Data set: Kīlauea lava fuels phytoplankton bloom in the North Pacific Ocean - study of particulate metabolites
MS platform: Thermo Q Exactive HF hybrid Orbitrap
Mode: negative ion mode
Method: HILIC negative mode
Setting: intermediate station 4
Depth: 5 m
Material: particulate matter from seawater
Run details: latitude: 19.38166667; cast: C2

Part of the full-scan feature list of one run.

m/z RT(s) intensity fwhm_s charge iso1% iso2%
161.8323 4 8.9e4 4 - - -
101.0232 5 3.0e5 3 - - -
115.0390 5 2.9e5 3 - - -
165.0187 5 2.6e5 6 - - -
171.0667 5 2.4e5 5 - - -
96.0079 5 2.4e5 4 - - -
115.0026 5 2.2e5 15 - - -
114.0186 5 2.0e5 4 - - -
99.0076 5 2.0e5 5 - - -
198.0226 5 1.3e5 9 - - -
94.0287 5 1.3e5 6 - - -
74.0235 5 1.2e5 8 - - -
163.0029 5 1.1e5 5 - - -
96.9106 5 8.8e4 5 - - -
224.0383 5 8.7e4 5 - - -
110.0237 5 8.0e4 5 - - -
141.0185 5 6.9e4 4 - - -
185.0822 5 6.2e4 7 - - -
103.0386 5 4.8e4 5 - - -
88.0028 8 1.0e5 25 - - -
75.0075 9 3.5e5 16 - - -
68.0129 9 1.6e5 11 - - -
72.9919 9 1.5e5 11 - - -
115.0390 9 1.3e5 14 - - -
280.2648 9 9.1e4 4 - - -
89.0233 9 9.0e4 8 - - -
244.0204 9 8.7e4 8 - - -
112.9981 10 3.1e5 7 - - -
60.9564 10 1.5e5 6 - - -
60.9796 10 1.2e5 7 - - -
169.8332 10 1.1e5 17 - - -
250.1452 10 8.0e4 7 - - -
273.8833 11 1.1e5 12 - - -
228.0699 12 2.9e5 15 - - -
192.9109 12 1.9e5 17 - - -
227.7849 13 1.8e5 10 - - -
132.8669 13 1.1e5 25 - - -
134.8643 13 8.9e4 19 - - -
92.0494 14 3.1e5 26 - - -
283.6377 14 1.5e5 142 - - -
196.9030 14 1.4e5 28 - - -
283.6289 14 1.2e5 19 - - -
79.9561 14 1.1e5 20 - - -
73.0283 15 2.4e5 18 - - -
208.0437 15 1.3e5 20 - - -
71.0126 15 1.1e5 11 - - -
167.8360 15 9.6e4 16 - - -
61.0270 16 1.8e5 14 - - -
211.2816 16 1.4e5 22 - - -
61.0096 16 1.2e5 11 - - -
256.0860 16 1.1e5 19 - - -
87.0440 18 3.4e5 111 - - -
211.0625 18 1.1e5 24 - - -
60.8694 19 3.4e5 9 - - -
212.8724 19 1.6e5 25 - - -
96.9837 19 1.3e5 29 - - -
226.1083 19 7.8e4 6 - - -
238.1086 20 1.1e5 16 - - -
61.0367 20 1.0e5 5 - - -
235.1214 20 9.0e4 13 - - -
172.0066 20 8.2e4 18 - - -
61.0359 21 1.7e5 42 - - -
95.0239 21 1.2e5 16 - - -
89.0232 21 1.1e5 95 - - -
281.2491 21 1.1e5 12 - - -
109.0396 21 1.1e5 7 - - -
60.9474 22 2.1e5 38 - - -
137.0266 22 7.7e4 9 - - -
227.7795 23 1.3e5 13 - - -
411.0902 24 7.8e4 7 - - -
206.1628 24 7.8e4 10 - - -
234.8721 25 7.5e4 8 - - -
61.0023 26 2.4e5 10 - - -
129.0547 27 8.1e4 22 - - -
74.9926 28 2.1e5 28 - - -
210.9315 28 9.5e4 74 - - -
141.0003 29 2.7e5 9 - - -
60.9742 29 1.2e5 36 - - -
268.0714 29 1.1e5 10 - - -
227.7745 30 1.2e5 17 - - -
117.0910 30 9.0e4 41 - - -
60.8694 31 3.6e5 9 - - -
61.0096 32 1.0e5 11 - - -
336.3278 33 2.2e5 53 - - -
125.8990 33 1.0e5 7 - - -
61.0269 35 2.1e5 32 - - -
250.1451 35 1.2e5 80 - - -
233.1545 35 8.1e4 17 - - -
60.9670 35 1.1e5 7 - - -
237.8714 35 9.0e4 23 - - -
256.0861 36 9.8e4 66 - - -
268.0714 36 7.2e4 9 - - -
164.0346 38 1.1e5 56 - - -
148.1123 38 9.6e4 11 - - -
246.0575 38 9.5e4 25 - - -
311.1695 39 9.5e4 12 - - -
115.0390 39 8.2e4 14 - - -
129.0911 39 7.5e4 16 - - -
286.9124 39 7.3e4 9 - - -
227.7701 40 1.3e5 11 - - -
